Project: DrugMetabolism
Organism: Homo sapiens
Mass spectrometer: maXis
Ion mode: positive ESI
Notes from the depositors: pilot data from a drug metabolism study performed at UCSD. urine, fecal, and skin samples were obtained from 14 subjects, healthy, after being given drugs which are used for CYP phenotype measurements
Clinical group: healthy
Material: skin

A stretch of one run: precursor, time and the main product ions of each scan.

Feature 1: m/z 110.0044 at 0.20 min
strong (>30%): 82.0074 86.9878 100.0204 104.9991 110.0038
medium (5-30%): 83.0143 96.9808 101.0224
weak (<5%): 97.9835 98.0127

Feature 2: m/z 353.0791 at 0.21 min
strong (>30%): 272.0661
medium (5-30%): 155.0130 182.0317 196.0297 200.0457 219.0195 242.0544 261.0234 263.0625 281.0714

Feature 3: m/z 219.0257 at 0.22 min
strong (>30%): 219.0262
medium (5-30%): 191.0384 200.0440 209.0499
weak (<5%): 130.0491 155.0248 170.0291 189.0016 189.8927 208.0385

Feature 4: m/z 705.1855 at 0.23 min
strong (>30%): 365.1062
medium (5-30%): 203.0504 353.0934 362.0985 366.1105 705.1847
weak (<5%): 281.0714 443.1234 524.1482 533.1531

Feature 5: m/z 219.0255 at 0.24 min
strong (>30%): 200.0436 219.0249
medium (5-30%): 130.0437 148.0663 161.0265 168.0332 191.0392 201.0832 209.0478
weak (<5%): 173.9700

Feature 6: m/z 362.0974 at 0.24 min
strong (>30%): 203.0523 272.0645 273.0834
medium (5-30%): 145.0477 163.0604 183.0469 185.0393 192.0531 200.0434 281.0708

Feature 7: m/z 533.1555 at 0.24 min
strong (>30%): 272.0645 281.0707 353.0917 354.1086 362.0964 443.1283
medium (5-30%): 191.0409 264.0737 273.0794 355.1043

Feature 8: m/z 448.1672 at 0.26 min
strong (>30%): 106.0448
medium (5-30%): 85.0240 127.0356 145.0468 163.0576 191.0323 272.0680 279.0420 281.0685 362.0968

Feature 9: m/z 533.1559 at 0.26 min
strong (>30%): 272.0644 281.0692 353.0927 362.0959 443.1245
medium (5-30%): 264.0801 273.0839 354.1082 363.0977 444.1198

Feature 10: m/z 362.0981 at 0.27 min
strong (>30%): 85.0225 127.0330 145.0462 163.0584 185.0389 200.0443 203.0512 272.0653 279.0289 281.0718

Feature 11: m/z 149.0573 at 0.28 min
strong (>30%): 149.0573
medium (5-30%): 84.0389 102.0507 105.0280 130.0466
weak (<5%): 98.0028 128.0237 134.0094 137.0300 144.1432

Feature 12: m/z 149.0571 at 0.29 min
strong (>30%): 149.0562
medium (5-30%): 84.0403 102.0500 105.0277 130.0473
weak (<5%): 88.0356 92.9820 104.0487 136.0121 137.0243

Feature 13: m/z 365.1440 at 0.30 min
strong (>30%): 185.0404 203.0519
medium (5-30%): 140.9910 170.9665 187.0158 202.0409 202.9587 217.0687 228.0875 363.0912

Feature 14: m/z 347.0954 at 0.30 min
strong (>30%): 347.0914
medium (5-30%): 130.0500 136.0592 192.0209 192.9801 222.0237 231.0823 257.0573 265.0391 281.0664

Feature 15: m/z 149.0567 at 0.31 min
strong (>30%): 149.0574
medium (5-30%): 105.0303 130.0473
weak (<5%): 84.0409 88.0355 102.0512 102.0621 103.0537 104.0503 133.0273

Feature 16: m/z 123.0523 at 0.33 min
strong (>30%): 123.0523
medium (5-30%): 106.0313
weak (<5%): 95.0414

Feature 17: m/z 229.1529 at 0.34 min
strong (>30%): 229.1539
medium (5-30%): 105.0315 149.0565
weak (<5%): 154.9987 155.0309 186.9706 188.9719 195.0210 219.0550 223.0514

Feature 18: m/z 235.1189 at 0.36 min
strong (>30%): 235.1180
medium (5-30%): 106.0426 110.0658 127.0852 146.0419 176.0316 189.0045 198.0434 218.0986 233.0784

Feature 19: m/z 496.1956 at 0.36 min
strong (>30%): 182.0810
medium (5-30%): 105.0300 123.0288 136.0738 165.0529 183.0831 297.0316 337.1049 338.1109 365.1375

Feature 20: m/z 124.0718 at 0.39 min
strong (>30%): 124.0723
medium (5-30%): 102.9666

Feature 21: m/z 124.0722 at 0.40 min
strong (>30%): 124.0723
medium (5-30%): 112.0238
weak (<5%): 84.9520 96.0396 102.9659

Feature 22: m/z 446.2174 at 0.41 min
strong (>30%): 132.0980
medium (5-30%): 86.0914 149.0560
weak (<5%): 152.0541 205.0871 290.9760 291.0672 296.0522 332.9566 432.1024

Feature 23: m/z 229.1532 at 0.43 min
strong (>30%): 229.1538
medium (5-30%): 142.0843 149.0560 184.0591
weak (<5%): 135.1140 143.0856 163.9339 167.0649 196.0481 205.0125

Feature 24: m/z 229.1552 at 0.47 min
strong (>30%): 229.1550
medium (5-30%): 149.0585 184.0619 197.0134
weak (<5%): 75.0382 127.0097 168.0818 186.9531 206.1372 217.0675

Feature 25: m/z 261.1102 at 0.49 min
strong (>30%): 261.1110
medium (5-30%): 86.0913 173.0554 198.0446 199.0889 205.0726 213.0007 219.0143 225.0742 230.0561

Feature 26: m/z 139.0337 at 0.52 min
strong (>30%): 139.0345
medium (5-30%): 81.0286 115.9979

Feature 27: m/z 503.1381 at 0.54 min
strong (>30%): 503.1380
medium (5-30%): 341.0879
weak (<5%): 173.0099 261.0535 317.3861 334.7256 343.0974 389.0311 403.0075 430.9799

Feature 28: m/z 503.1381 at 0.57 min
strong (>30%): 503.1373
medium (5-30%): 178.9956 247.0645 325.0879 340.9963 341.0847 342.0856 389.0405
weak (<5%): 238.1185 244.9932

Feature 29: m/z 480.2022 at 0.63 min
strong (>30%): 166.0842
medium (5-30%): 120.0773 149.0544 167.0871 292.0241 311.9291 317.1221 337.1034 338.1157 416.9902

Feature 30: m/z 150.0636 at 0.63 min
strong (>30%): 105.0300 150.0608
medium (5-30%): 106.0303 113.9338 126.0433 131.0513 140.0219 147.0276

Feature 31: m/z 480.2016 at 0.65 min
strong (>30%): 166.0860 337.1078
medium (5-30%): 120.0364 120.0765 163.0336 269.1367 299.1100 305.1324 315.0864 433.0717

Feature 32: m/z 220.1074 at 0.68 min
strong (>30%): 176.1153 220.1058
medium (5-30%): 95.0566 105.0283 177.1215
weak (<5%): 132.0954 146.9940 181.0330 191.0228 215.0235

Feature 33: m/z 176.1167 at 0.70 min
strong (>30%): 176.1164
medium (5-30%): 95.0564 111.0416 142.0790 149.0096 156.9770 157.0132 159.0896 167.0625 170.9683

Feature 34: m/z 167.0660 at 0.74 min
strong (>30%): 167.0653
medium (5-30%): 84.9546 105.0353 120.0772 123.0395 125.9841 143.9966 152.0376 153.0334 155.0410

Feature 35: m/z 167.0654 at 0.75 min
strong (>30%): 167.0676
medium (5-30%): 84.9553 105.0319 120.9765 121.0904 125.9822 143.0181 143.9952 144.0273 148.0395

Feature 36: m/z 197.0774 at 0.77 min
strong (>30%): 197.0749
medium (5-30%): 105.0272 115.9972 137.0262 158.0604 168.0824 172.9470 174.9742 177.0028 188.0220

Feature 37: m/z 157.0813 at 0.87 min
strong (>30%): 157.0825
medium (5-30%): 106.9868 108.9570 124.9974 133.0304 143.0336 146.0610
weak (<5%): 110.9757 139.0740 146.9622

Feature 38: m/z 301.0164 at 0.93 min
strong (>30%): 186.0881 221.0573 223.0532
medium (5-30%): 170.0346 185.0829 222.0620 230.1358 230.8693 297.9319 301.0191

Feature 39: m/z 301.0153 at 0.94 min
strong (>30%): 221.0585
medium (5-30%): 185.0781 186.0886 222.0602 223.0529
weak (<5%): 169.0706 176.0307 255.0597 268.0688 291.8872

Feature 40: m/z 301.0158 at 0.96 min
strong (>30%): 221.0590
medium (5-30%): 151.0372 185.0839 186.0906 204.0350 222.0614 223.0563 224.0616 301.0173
weak (<5%): 273.0623

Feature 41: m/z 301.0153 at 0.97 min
strong (>30%): 221.0583
medium (5-30%): 185.0799 186.0913 222.0584 223.0529 301.0136
weak (<5%): 157.0797 187.0928 220.0514 221.0186

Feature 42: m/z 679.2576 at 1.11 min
strong (>30%): 337.1064 365.1404 366.1388
medium (5-30%): 235.9788 338.1063 367.1346 455.0386 469.9655 548.8931 622.0717

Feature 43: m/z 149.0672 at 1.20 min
strong (>30%): 105.0303
medium (5-30%): 83.0444 97.9841 132.9138

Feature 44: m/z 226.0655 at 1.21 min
strong (>30%): 85.0611 99.0779 127.1112 128.9463 129.0423 149.1309 163.9358 166.9544 189.0747 226.0653

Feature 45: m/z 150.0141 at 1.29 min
strong (>30%): 105.0280 120.0301 123.9635 150.0108
medium (5-30%): 85.9589

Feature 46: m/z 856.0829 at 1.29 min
strong (>30%): 233.0769 235.0572 644.0056
medium (5-30%): 236.0622 621.4507 644.8862 654.6639 655.0288 660.9662 667.4380

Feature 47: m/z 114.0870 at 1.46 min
strong (>30%): 114.0872
medium (5-30%): 90.9414 97.0642
weak (<5%): 111.9277

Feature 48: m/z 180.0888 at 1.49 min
strong (>30%): 171.0849 180.0888
medium (5-30%): 102.9620 143.1131 151.0735
weak (<5%): 79.0426 104.9638 143.0942 144.1062 173.0410

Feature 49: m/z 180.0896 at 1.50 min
strong (>30%): 171.0827 180.0892
medium (5-30%): 118.0416 125.0928 143.1052 162.0758
weak (<5%): 108.9971 159.9808 168.0875 172.0825

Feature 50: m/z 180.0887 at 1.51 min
strong (>30%): 171.0836 180.0893
medium (5-30%): 125.0932 127.0060 127.0496 143.1048 157.9691 171.2191
weak (<5%): 146.0555 160.0718

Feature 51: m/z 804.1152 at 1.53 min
strong (>30%): 183.0973
medium (5-30%): 184.0982 185.1056 428.4320 644.0090
weak (<5%): 182.0779 185.0788 406.7628 605.0480 643.9698

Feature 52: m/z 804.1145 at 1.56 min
strong (>30%): 183.0976
medium (5-30%): 184.1005 644.0095 645.0240
weak (<5%): 125.1030 183.0566 494.4928 587.9731 625.5143 646.0209

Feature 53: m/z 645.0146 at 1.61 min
strong (>30%): 337.1067 645.0170
medium (5-30%): 282.0257 370.0905 395.0286 447.0229 465.9720 469.0913 565.1099 622.0258

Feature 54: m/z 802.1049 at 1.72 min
strong (>30%): 181.0812 183.0963
medium (5-30%): 416.0631 432.0517 457.0598 469.0914 549.6054 559.3090 614.9789 644.0081

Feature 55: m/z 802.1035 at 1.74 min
strong (>30%): 181.0802 183.0971
medium (5-30%): 181.0511 207.0566 461.4684 525.0549 575.0405 590.9286 622.0319 644.0098

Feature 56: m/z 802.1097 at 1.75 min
strong (>30%): 181.0809 644.0100
medium (5-30%): 182.0850 183.0975 449.2391
weak (<5%): 184.0988 333.2425 338.1068 407.0547 605.1106

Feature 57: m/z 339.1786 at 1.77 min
strong (>30%): 337.1059
medium (5-30%): 181.0834

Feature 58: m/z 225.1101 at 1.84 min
strong (>30%): 225.1107
medium (5-30%): 105.0299 166.0672 175.9873 180.0487 185.9790 192.0604 203.0720 217.1108 221.0372

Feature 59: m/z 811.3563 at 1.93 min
strong (>30%): 811.3505
medium (5-30%): 417.4134 455.2043 473.1393 508.2525 513.9412 519.1630 536.2491 553.5696 562.0387

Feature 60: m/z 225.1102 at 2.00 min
strong (>30%): 225.1100
medium (5-30%): 105.0302 125.0908 148.0846 156.9811 182.9833 184.9671 190.0861 207.1033 209.1485

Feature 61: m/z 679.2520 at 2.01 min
strong (>30%): 337.1029 365.1387
medium (5-30%): 305.0421 331.9611 338.1076 366.1419 431.5119 551.1975 616.1333
weak (<5%): 409.0548

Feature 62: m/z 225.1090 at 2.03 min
strong (>30%): 225.1077
medium (5-30%): 105.0345 184.9707
weak (<5%): 99.0401 141.9413 159.9667 167.0572 202.0514 209.1509 210.1481

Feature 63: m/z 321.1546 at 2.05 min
strong (>30%): 303.1402 321.1541
medium (5-30%): 159.0783 186.0563 223.0084 223.0589 233.0972 237.0523 285.0644 304.1431

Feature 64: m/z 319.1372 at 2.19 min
strong (>30%): 319.1340
medium (5-30%): 151.0664 177.0550 225.0718 226.7701 239.0686 261.1292 266.0253 272.0425 309.0660

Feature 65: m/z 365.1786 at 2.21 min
strong (>30%): 365.1779
medium (5-30%): 243.0977 324.2062 347.1672 348.1675
weak (<5%): 141.0886 170.0753 219.0946 227.0316 229.0064

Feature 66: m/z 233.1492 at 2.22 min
strong (>30%): 211.0532 233.1502
medium (5-30%): 105.0287 128.9799 154.1181 175.0854 183.0627 185.0782 202.0483 219.9920

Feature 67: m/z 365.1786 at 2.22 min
strong (>30%): 365.1782
medium (5-30%): 168.9788 185.0784 239.1660 243.0956 249.1099 263.0658 313.0600 347.1659 363.1699

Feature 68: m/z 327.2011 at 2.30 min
strong (>30%): 89.0542 133.0842 327.2050
medium (5-30%): 134.0851 177.1103 221.1346 222.1378 233.0418 283.1815 325.1959

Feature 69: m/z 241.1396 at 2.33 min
strong (>30%): 241.1396
medium (5-30%): 108.0421 128.0315 141.0898 151.0753 159.0308 179.0582 182.0588 187.0289 195.0610

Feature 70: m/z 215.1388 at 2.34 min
strong (>30%): 215.1349
medium (5-30%): 89.0300 131.0139 151.0351 155.1129 159.0901 179.0624 181.0875 197.1286 200.0980

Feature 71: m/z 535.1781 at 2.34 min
strong (>30%): 337.1052 535.1780
medium (5-30%): 151.0379 223.0967 251.1179 309.1327 326.1307 338.1070 345.2115 409.0991

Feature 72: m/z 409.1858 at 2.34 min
strong (>30%): 391.1988 409.1892
medium (5-30%): 149.0648 176.0839 194.0925 291.1123 361.1233 377.0495 390.2467 399.0982

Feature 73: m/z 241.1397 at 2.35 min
strong (>30%): 241.1383
medium (5-30%): 126.0509 132.0982 149.1004 177.0652
weak (<5%): 145.0990 207.0854 208.0849 213.0751 215.0816

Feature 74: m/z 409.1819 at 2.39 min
strong (>30%): 249.1116 407.1886 409.1847
medium (5-30%): 124.0384 139.0357 207.1011 225.1090 250.1158 268.1190 319.0822

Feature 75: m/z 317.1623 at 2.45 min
strong (>30%): 149.0570
medium (5-30%): 150.0620 174.1011 317.1615
weak (<5%): 105.0320 116.0673 175.1066 192.1007 220.1080 247.0911

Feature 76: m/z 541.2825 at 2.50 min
strong (>30%): 151.0411 337.1035 539.1872 541.2834
medium (5-30%): 193.0818 225.0806 249.1114 281.1483 283.1528 497.2271

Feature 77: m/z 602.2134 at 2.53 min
strong (>30%): 249.1118 602.2144
medium (5-30%): 250.1148 251.1241 267.1235 268.1212 320.0983 521.1806
weak (<5%): 521.6845 590.2010

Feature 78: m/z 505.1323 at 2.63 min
strong (>30%): 505.1320
medium (5-30%): 181.0463 191.1422 263.1204 267.1578 337.1044 503.2009
weak (<5%): 138.0954 343.0959 502.2701

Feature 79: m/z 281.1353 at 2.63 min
strong (>30%): 281.1355
medium (5-30%): 123.0376 181.0464 183.0995 216.0958 265.1443
weak (<5%): 177.1054 229.0028 251.1192 263.2032

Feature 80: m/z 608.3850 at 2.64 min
strong (>30%): 89.0527 133.0820 177.1101 291.1248 307.1516 337.1076 365.1340 591.3596 605.2189 608.3914

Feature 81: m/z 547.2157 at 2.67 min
strong (>30%): 547.2153
medium (5-30%): 337.1031 544.7083 545.2067
weak (<5%): 282.0968 305.1400 307.1505 338.1139 419.1396 544.2086

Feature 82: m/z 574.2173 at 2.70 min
strong (>30%): 167.0686 405.1919 574.2224
medium (5-30%): 193.0832 355.1540 387.1787 406.1938 423.2029 442.1726 508.2016

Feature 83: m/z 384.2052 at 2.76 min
strong (>30%): 384.2058
weak (<5%): 149.0577 167.0660 188.0994 213.0758 224.1397 267.1214 381.1919 381.7004 382.2114

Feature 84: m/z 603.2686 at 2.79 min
strong (>30%): 415.1646
medium (5-30%): 227.0563 245.0687 263.0786 416.1686 433.1746
weak (<5%): 417.1698

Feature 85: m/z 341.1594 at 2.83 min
strong (>30%): 163.0724 169.0470 170.0548
medium (5-30%): 141.0515 164.0773 181.0445 291.1204 339.1110 339.1803 339.2131

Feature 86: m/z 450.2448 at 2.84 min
strong (>30%): 450.2457
medium (5-30%): 447.7444 448.2494
weak (<5%): 144.0735 177.1071 254.1454 273.0835 393.2308 435.2394 447.2311

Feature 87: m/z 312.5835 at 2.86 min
strong (>30%): 149.0574
medium (5-30%): 181.0476 211.0735 237.0891 279.1366 301.0755
weak (<5%): 152.0354 171.1116 191.0872 297.1509

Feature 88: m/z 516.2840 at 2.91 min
strong (>30%): 516.2844
medium (5-30%): 133.0950 191.1406 209.1547 211.1687
weak (<5%): 89.0564 233.0795 505.2855 513.2770 514.3126

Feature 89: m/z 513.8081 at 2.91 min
strong (>30%): 191.1407 209.1536 233.0798 283.0251 512.2684
medium (5-30%): 109.0998 181.0463 211.1701 300.9969 307.0979

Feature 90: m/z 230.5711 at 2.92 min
strong (>30%): 105.0291 197.0105 215.0211
medium (5-30%): 149.0575 150.0609 163.0269 179.0000 181.0363 207.0514 225.0620

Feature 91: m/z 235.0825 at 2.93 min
strong (>30%): 233.0781 235.0822
weak (<5%): 149.0533

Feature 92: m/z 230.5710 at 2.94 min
strong (>30%): 105.0296 178.9996 197.0114 215.0209
medium (5-30%): 149.0579 150.0613 160.9909 163.0253 207.0538 225.0665

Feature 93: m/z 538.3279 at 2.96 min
strong (>30%): 133.0842 177.1139 230.0685
medium (5-30%): 89.0557 102.0689 233.0828 285.0631 337.1039 477.2607 535.2964

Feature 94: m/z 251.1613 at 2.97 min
strong (>30%): 251.1617
medium (5-30%): 240.1026 247.0897
weak (<5%): 172.1141 178.0462 191.1383 192.0859 205.0990 233.1471 237.0652

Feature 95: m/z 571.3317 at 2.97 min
strong (>30%): 89.0545 133.0846 166.0877 177.1108 184.0732 210.1164 365.1349 569.3287
medium (5-30%): 188.0990 571.3327

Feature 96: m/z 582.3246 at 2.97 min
strong (>30%): 582.3226
medium (5-30%): 365.1358 579.3238 580.3125
weak (<5%): 188.1106 267.1499 351.1754 429.1326 571.8381 579.8136

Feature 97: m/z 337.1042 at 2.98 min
strong (>30%): 337.1049
medium (5-30%): 335.1832
weak (<5%): 181.0449 257.0916 265.1424 309.1074

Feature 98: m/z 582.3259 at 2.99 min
strong (>30%): 89.0545 133.0846 177.1108 582.3237
medium (5-30%): 124.0760 250.0731 267.1566 268.0805 337.1019 579.3083

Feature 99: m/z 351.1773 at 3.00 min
strong (>30%): 235.0934 349.1971 351.1789
medium (5-30%): 149.0629 187.0990 258.1206 275.1285 291.1549 293.1341 349.1613

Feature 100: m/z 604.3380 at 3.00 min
strong (>30%): 604.3362
medium (5-30%): 89.0556 131.0682 133.0827 155.1040 177.1103 199.1225 337.0976 365.1345 601.3209

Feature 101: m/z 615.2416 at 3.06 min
strong (>30%): 615.2404
medium (5-30%): 175.1134 184.0714 265.1429 303.1222 303.1582 305.1380 337.1084 612.3604 613.3583

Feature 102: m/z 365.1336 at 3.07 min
strong (>30%): 365.1366
medium (5-30%): 332.1497 363.1774
weak (<5%): 165.0956 207.0954 249.0425 307.1528 333.1603 347.1901 363.2090

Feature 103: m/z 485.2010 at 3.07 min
strong (>30%): 317.0821 485.2009
medium (5-30%): 144.0747 221.1365 277.1418 302.9960 425.2214 482.2564 483.2203 483.2665

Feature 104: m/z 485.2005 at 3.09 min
strong (>30%): 485.2072
medium (5-30%): 123.0399 150.0739 165.0948 221.1392 233.0783 243.1277 317.0829 482.2802 483.2358

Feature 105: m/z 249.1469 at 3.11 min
strong (>30%): 249.1446
weak (<5%): 95.0474 99.0406 107.0519 135.0756 155.0515 159.0659 183.0913 205.1012 236.1016

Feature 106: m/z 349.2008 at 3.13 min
strong (>30%): 349.1973
medium (5-30%): 169.1283 206.0839 347.1733
weak (<5%): 95.0739 178.9987 211.1238 215.0600 301.1623 343.2143

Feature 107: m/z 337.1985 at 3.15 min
strong (>30%): 337.1984
medium (5-30%): 335.1469 335.1844
weak (<5%): 153.0886 252.0923

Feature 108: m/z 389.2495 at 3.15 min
strong (>30%): 389.2519
medium (5-30%): 159.0788 179.0681 182.0737 191.0680 193.0267 205.0726 265.1350 333.1546 351.1295

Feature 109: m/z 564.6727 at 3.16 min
strong (>30%): 249.1387 337.1027
medium (5-30%): 124.0811 133.0806 246.1403 316.2221 338.1098 339.0753 367.1752 561.2708

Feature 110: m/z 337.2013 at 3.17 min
strong (>30%): 337.1979
medium (5-30%): 335.1797
weak (<5%): 136.0524 179.0272 268.1348 289.0972 317.1753 320.1818 335.1503 335.2139

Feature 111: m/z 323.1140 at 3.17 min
strong (>30%): 321.1687
medium (5-30%): 107.0463 173.0608 175.0264 200.0415 219.0167 225.1033 243.0881 255.1371 293.1489

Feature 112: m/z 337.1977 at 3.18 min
strong (>30%): 337.1983
medium (5-30%): 335.1791
weak (<5%): 205.1256 235.1355 253.0202 258.1179 265.1638 268.1220 301.1436 335.1429

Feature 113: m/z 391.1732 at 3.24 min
strong (>30%): 373.2248 391.1735
medium (5-30%): 175.0933 203.1264 235.1006 245.1459 331.1852 354.2401 389.1497 389.1929

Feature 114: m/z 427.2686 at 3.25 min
strong (>30%): 427.2678
medium (5-30%): 371.0902 425.2099 425.2570
weak (<5%): 152.0752 165.0919 251.1249 259.0957 311.1063 350.6593

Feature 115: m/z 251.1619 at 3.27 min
strong (>30%): 251.1622
medium (5-30%): 189.0890 197.0348 216.1314
weak (<5%): 134.1039 140.1035 140.1428 182.9120 206.0311 235.1320

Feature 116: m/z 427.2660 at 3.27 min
strong (>30%): 425.2334 427.2661
medium (5-30%): 123.0373 123.0701 147.1175 169.1181 181.1281 241.1497 245.1584 393.2423

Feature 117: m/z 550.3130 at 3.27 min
strong (>30%): 337.1044 338.1093
medium (5-30%): 89.0547 233.0657 435.2298 547.2877 547.3235 548.0516 548.3405 550.3123

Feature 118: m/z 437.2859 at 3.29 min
strong (>30%): 435.2344 435.2682 437.2871
medium (5-30%): 163.0732 225.1556 252.1455 297.1297 335.1787 377.2466 379.2120
